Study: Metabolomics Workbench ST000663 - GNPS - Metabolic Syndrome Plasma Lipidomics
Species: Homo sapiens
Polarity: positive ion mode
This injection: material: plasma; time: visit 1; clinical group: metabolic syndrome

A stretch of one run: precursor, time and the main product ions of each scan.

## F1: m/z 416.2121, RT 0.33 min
++++ (>70%) | 399.163
+++ (30-70%) | 103.034,353.158
++ (10-30%) | 131.065,147.057,191.082,235.101,323.158,356.064,381.956
+ (<10%) | 89.052,103.068,147.091,178.090,207.110,255.092,279.125,297.136,353.172,381.178,398.117,399.223

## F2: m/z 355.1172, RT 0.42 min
++++ (>70%) | 355.117
+++ (30-70%) | 338.093
++ (10-30%) | 242.087,273.083,273.175
+ (<10%) | 59.063,128.956,135.025,160.069,191.005,218.944,273.105,273.167,294.933,294.982,295.089,311.112

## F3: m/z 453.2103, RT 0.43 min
++++ (>70%) | 453.209
++ (10-30%) | 258.083,347.033
+ (<10%) | 128.952,289.032,393.040

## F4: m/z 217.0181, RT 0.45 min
++++ (>70%) | 217.019
++ (10-30%) | 128.067,157.019
+ (<10%) | 98.977,135.005,155.077,173.087

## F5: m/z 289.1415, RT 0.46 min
++++ (>70%) | 230.072
++ (10-30%) | 167.075
+ (<10%) | 162.084,180.084,187.084,194.098,197.109,201.031,202.040,217.091,226.092,229.100

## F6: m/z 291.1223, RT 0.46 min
++++ (>70%) | 232.070
++ (10-30%) | 167.074,203.032,231.003,231.078,249.019,250.179
+ (<10%) | 145.992,149.023,161.075,194.100,230.072,231.021

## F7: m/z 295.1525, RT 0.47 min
++++ (>70%) | 162.043,295.151
++ (10-30%) | 157.047,163.089,197.112,237.109
+ (<10%) | 88.020,120.055,158.056,159.122,204.091,235.081,235.128

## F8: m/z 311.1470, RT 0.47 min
++++ (>70%) | 311.147
+++ (30-70%) | 209.118,237.110
++ (10-30%) | 181.125,255.121,294.148
+ (<10%) | 59.067,81.070,135.044,175.074,251.124,276.109,293.210,294.176

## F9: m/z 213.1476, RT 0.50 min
++++ (>70%) | 213.152
++ (10-30%) | 79.054,135.077,153.126,170.088,198.075
+ (<10%) | 94.070,129.064,153.140,167.146,170.072,171.992,195.143

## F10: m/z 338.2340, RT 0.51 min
++++ (>70%) | 338.235
++ (10-30%) | 195.033,285.183,321.190,321.217
+ (<10%) | 85.028,85.067,88.114,95.083,102.126,128.063,137.092,219.139,229.196,279.153,279.908,280.101,321.149,321.162

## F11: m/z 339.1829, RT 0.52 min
++++ (>70%) | 98.975,158.996,219.016
+++ (30-70%) | 177.008,230.074,232.070
++ (10-30%) | 114.962,167.072,169.079,218.933,237.018,253.069,256.967,279.035,279.070,297.068,322.196
+ (<10%) | 136.921,147.072,219.059,253.079,279.093

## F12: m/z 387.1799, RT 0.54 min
++++ (>70%) | 105.070,387.176
++ (10-30%) | 102.130,121.067,369.228
+ (<10%) | 77.043,79.063,105.090,119.049,119.082,121.075,225.081,250.102

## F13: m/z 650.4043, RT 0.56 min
++++ (>70%) | 219.175,650.405
+++ (30-70%) | 415.212
++ (10-30%) | 119.085,432.239
+ (<10%) | 135.082,203.140,236.104,236.164,281.136,437.200,615.262,633.257

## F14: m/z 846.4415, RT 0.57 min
++++ (>70%) | 415.211
+++ (30-70%) | 432.238
++ (10-30%) | 119.086,846.441
+ (<10%) | 135.081,281.139

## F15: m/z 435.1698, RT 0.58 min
++++ (>70%) | 417.219,418.223
+++ (30-70%) | 119.084,120.089,135.080,228.999,435.168
++ (10-30%) | 91.054,117.010,121.093,136.082,137.088,183.041,283.152,399.206
+ (<10%) | 108.094,147.019,165.030,183.049,249.102,283.133,416.225

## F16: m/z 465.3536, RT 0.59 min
++++ (>70%) | 259.016,392.108,448.168
+++ (30-70%) | 416.203,447.335
++ (10-30%) | 102.115,125.077,213.051,345.041

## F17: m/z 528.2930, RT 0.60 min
++++ (>70%) | 415.213
+++ (30-70%) | 119.085,528.294
++ (10-30%) | 135.078,468.126,468.147
+ (<10%) | 107.088,114.066,114.088,114.096,260.000,262.037,281.136,286.148,334.061,486.145,511.269

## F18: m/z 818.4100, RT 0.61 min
++++ (>70%) | 415.211
+++ (30-70%) | 387.183,432.236
++ (10-30%) | 119.086,404.211,818.399
+ (<10%) | 135.081,281.137,286.141,387.227

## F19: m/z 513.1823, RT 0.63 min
++++ (>70%) | 513.177
+++ (30-70%) | 453.159
++ (10-30%) | 471.179
+ (<10%) | 98.979,119.086,124.993,181.023,185.009,193.057,233.048,247.092,259.064,275.059,277.081,277.093,307.104,379.106,511.509

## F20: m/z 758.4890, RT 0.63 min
++++ (>70%) | 344.279
++ (10-30%) | 415.209,473.259
+ (<10%) | 342.262,343.268,432.237,758.487

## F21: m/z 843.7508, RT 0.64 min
++++ (>70%) | 415.213,416.211
+++ (30-70%) | 433.230,437.195,453.178
++ (10-30%) | 119.087,432.239,433.242,799.437,826.443
+ (<10%) | 120.093,429.327,432.257,437.161,453.158

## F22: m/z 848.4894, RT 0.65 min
++++ (>70%) | 416.215
+++ (30-70%) | 415.211,417.218,432.237,433.241,434.244
++ (10-30%) | 119.086
+ (<10%) | 120.089,135.081,281.138,282.141

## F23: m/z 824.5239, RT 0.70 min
++++ (>70%) | 415.212,437.194,438.197
+++ (30-70%) | 432.239
++ (10-30%) | 824.530
+ (<10%) | 119.086,281.138,410.195,410.288,416.212

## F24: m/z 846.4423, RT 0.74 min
++++ (>70%) | 415.212
+++ (30-70%) | 432.239
++ (10-30%) | 119.086,846.442
+ (<10%) | 135.081,281.139

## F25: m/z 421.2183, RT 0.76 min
++++ (>70%) | 421.220
++ (10-30%) | 153.074,287.144,300.996
+ (<10%) | 191.179,223.146,257.012,275.012

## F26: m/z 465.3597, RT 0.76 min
++++ (>70%) | 448.214
++ (10-30%) | 354.190,392.122,416.213,429.331
+ (<10%) | 81.074,119.093,149.094,195.042,195.124,361.251,390.869,392.107,405.239,430.080,447.328,447.347,448.164,465.363

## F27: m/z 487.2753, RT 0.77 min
++++ (>70%) | 487.279
++ (10-30%) | 59.065
+ (<10%) | 59.059,73.076,119.086

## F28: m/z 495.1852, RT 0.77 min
++++ (>70%) | 495.189
++ (10-30%) | 369.186,439.149
+ (<10%) | 83.051,163.016,181.025,393.084,453.198,478.183

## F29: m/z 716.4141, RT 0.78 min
++++ (>70%) | 302.215,716.422
+++ (30-70%) | 285.189,415.212
++ (10-30%) | 165.167,189.164,207.169,432.238,438.202
+ (<10%) | 119.084,135.078,225.188,281.140,596.150,656.183

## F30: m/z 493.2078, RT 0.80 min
++++ (>70%) | 451.168,493.213
+++ (30-70%) | 331.133,395.103
++ (10-30%) | 175.017,377.095,387.193,433.155,433.173
+ (<10%) | 165.030,181.029

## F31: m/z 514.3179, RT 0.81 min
++++ (>70%) | 514.318
++ (10-30%) | 100.113,119.085,415.213,454.163
+ (<10%) | 83.088,98.972,133.064,135.081,185.012,233.050,281.137,319.090,320.092,379.108,380.102,380.117,453.149,472.164,479.272,479.318,497.205

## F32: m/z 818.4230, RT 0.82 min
++++ (>70%) | 387.194
+++ (30-70%) | 415.210
++ (10-30%) | 331.129,404.221,432.237,818.425
+ (<10%) | 119.086,281.139

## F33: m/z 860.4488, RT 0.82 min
++++ (>70%) | 429.225
+++ (30-70%) | 446.252
++ (10-30%) | 415.211,860.449
+ (<10%) | 119.085,133.101,295.152,432.240

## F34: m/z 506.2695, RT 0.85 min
++++ (>70%) | 337.167
+++ (30-70%) | 119.091,135.079,295.122,394.097,401.991,411.194,446.209,471.229,489.263,506.268
++ (10-30%) | 119.080,143.035,195.033,379.249,429.186,453.339,471.350,489.235
+ (<10%) | 59.066,277.097

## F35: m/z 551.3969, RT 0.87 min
++++ (>70%) | 551.399
+++ (30-70%) | 59.062,491.142,516.381,534.388
++ (10-30%) | 137.069,137.110,282.968,415.210,417.048,431.177,449.243,453.152,533.382,534.174
+ (<10%) | 137.085,480.364,491.267,498.351,498.375,513.185,533.405

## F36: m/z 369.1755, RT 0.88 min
++++ (>70%) | 313.120,369.180
++ (10-30%) | 83.051,121.066,133.064,173.095,175.016,257.054
+ (<10%) | 55.056,145.111,158.071,219.097,227.047,260.073,309.193

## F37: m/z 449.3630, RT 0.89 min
++++ (>70%) | 393.085
+++ (30-70%) | 337.021
++ (10-30%) | 260.990,431.360,449.367
+ (<10%) | 119.085,163.013,219.179,236.153,277.220,403.368,431.332

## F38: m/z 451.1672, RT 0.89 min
++++ (>70%) | 395.100
+++ (30-70%) | 331.133
++ (10-30%) | 83.051,119.085,275.066,321.038,339.032,377.073,387.195,433.159,433.174
+ (<10%) | 147.018,331.118,331.149,377.095,377.114

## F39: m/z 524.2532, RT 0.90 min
++++ (>70%) | 451.164
++ (10-30%) | 331.131,387.192,395.101,433.152
+ (<10%) | 377.089,507.223,524.248

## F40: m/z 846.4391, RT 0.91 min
++++ (>70%) | 415.212
+++ (30-70%) | 432.238
++ (10-30%) | 846.443
+ (<10%) | 119.085,135.080,281.138

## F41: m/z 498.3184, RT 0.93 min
++++ (>70%) | 102.128,481.175
++ (10-30%) | 100.111,133.070,171.105,229.055,425.108,425.132,438.203,481.157,481.356,481.398
+ (<10%) | 463.379

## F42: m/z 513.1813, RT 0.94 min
++++ (>70%) | 453.161
++ (10-30%) | 275.065,277.070
+ (<10%) | 379.115

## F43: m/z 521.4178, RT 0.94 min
++++ (>70%) | 504.232,521.422
++ (10-30%) | 88.112,189.165,347.295,355.106,437.189,448.175,461.147,461.270
+ (<10%) | 89.117,121.098,207.174,218.092,263.202,281.054,345.274,391.355,395.094,459.308,479.268,485.402

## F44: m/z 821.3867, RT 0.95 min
++++ (>70%) | 407.183,437.194
+++ (30-70%) | 821.388
+ (<10%) | 422.213,453.174,479.243

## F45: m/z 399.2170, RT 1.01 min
++++ (>70%) | 119.084
+++ (30-70%) | 399.212
++ (10-30%) | 199.072,235.143,338.962
+ (<10%) | 107.088,119.968,120.090,129.055,133.064,135.080,147.079,157.102,175.056,203.099,253.154,264.132,274.972,279.120,299.163,343.126

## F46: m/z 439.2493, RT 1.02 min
++++ (>70%) | 119.085,439.251
+++ (30-70%) | 214.953,256.961,379.259
++ (10-30%) | 88.114,133.065,261.105,274.929,305.183,403.310
+ (<10%) | 89.060,129.061,149.026,245.156,261.114,274.977

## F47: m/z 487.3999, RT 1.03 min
++++ (>70%) | 416.331,416.357,470.185
+++ (30-70%) | 264.150,281.247,299.257,339.115,367.219,398.357,414.345,424.256,427.228,434.372
++ (10-30%) | 88.110,452.358,452.395,469.316,470.209,470.384

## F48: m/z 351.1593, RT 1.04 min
++++ (>70%) | 277.087
+++ (30-70%) | 193.064
++ (10-30%) | 202.076,231.078,233.059,259.072,259.089,319.221,351.161
+ (<10%) | 133.035,149.019,165.066,203.087,215.080,233.097,235.081

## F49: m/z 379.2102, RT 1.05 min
++++ (>70%) | 214.954
+++ (30-70%) | 256.971
++ (10-30%) | 149.023,172.943,232.963,257.004,274.976,275.003,276.967,318.969
+ (<10%) | 59.062,119.069,154.931,196.918,196.943,214.269,216.965,276.984,318.998,319.197,361.161,361.218

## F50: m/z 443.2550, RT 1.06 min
++++ (>70%) | 443.257
+++ (30-70%) | 263.130,264.127,357.019,398.203
++ (10-30%) | 59.064,130.931,172.944,172.985,190.985,234.980,262.902,276.973,340.945,397.201
+ (<10%) | 69.034,120.089,172.977,214.944,296.955,339.036,398.217

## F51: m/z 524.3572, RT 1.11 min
++++ (>70%) | 524.361
+++ (30-70%) | 451.159,515.848
++ (10-30%) | 89.061,133.087,395.099,507.230
+ (<10%) | 87.047,121.065,165.092,177.112,191.106,247.199,263.124,291.229,321.020,377.111,423.140,452.779,471.329,489.334,489.359

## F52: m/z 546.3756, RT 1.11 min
++++ (>70%) | 546.370
++ (10-30%) | 184.073,529.361,537.864
+ (<10%) | 71.090,89.061,133.087,177.114,185.078,186.081,221.141,247.205,253.145,291.231,363.187,379.292,415.213,474.788,505.313,511.380,529.247,529.392

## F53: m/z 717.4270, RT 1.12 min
++++ (>70%) | 321.240,419.184
++ (10-30%) | 717.419
+ (<10%) | 397.204,398.203,437.193

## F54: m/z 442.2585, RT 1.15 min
++++ (>70%) | 263.126,397.200
+++ (30-70%) | 442.256
++ (10-30%) | 119.084
+ (<10%) | 69.034,133.066,135.077,199.112,291.124

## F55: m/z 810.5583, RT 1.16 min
++++ (>70%) | 397.200,810.554
++ (10-30%) | 263.127
+ (<10%) | 414.226,793.527

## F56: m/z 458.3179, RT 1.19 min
++++ (>70%) | 441.350,458.317
+++ (30-70%) | 119.087,377.338,441.227,449.811
++ (10-30%) | 71.087,93.069,121.063,133.094,177.109,291.218,386.746,387.327,405.335,441.192
+ (<10%) | 85.102,115.041,165.096,291.241,378.224,397.211

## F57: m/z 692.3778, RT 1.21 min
++++ (>70%) | 279.159,397.201
+++ (30-70%) | 149.023
++ (10-30%) | 205.085,263.128
+ (<10%) | 119.083,207.101,217.117,414.226

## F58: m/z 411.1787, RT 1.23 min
++++ (>70%) | 133.066
+ (<10%) | 133.091,150.026

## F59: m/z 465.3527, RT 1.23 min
++++ (>70%) | 405.164
+++ (30-70%) | 405.181,465.346
++ (10-30%) | 59.063,69.046,401.344,405.138,447.352,448.175

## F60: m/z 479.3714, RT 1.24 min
++++ (>70%) | 338.278
+++ (30-70%) | 419.189
++ (10-30%) | 337.268,419.167,479.371
+ (<10%) | 88.111,337.288,443.344,450.276,461.365

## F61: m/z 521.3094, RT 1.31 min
++++ (>70%) | 184.074
+++ (30-70%) | 503.333
++ (10-30%) | 104.108,185.076
+ (<10%) | 86.098,105.110,125.000,338.279,502.329

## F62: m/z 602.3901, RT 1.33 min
++++ (>70%) | 544.342
++ (10-30%) | 184.074
+ (<10%) | 104.108,526.328,602.390

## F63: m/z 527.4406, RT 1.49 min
++++ (>70%) | 527.442
++ (10-30%) | 59.064,468.280
+ (<10%) | 104.109,133.067,173.077,184.084,240.110,313.282
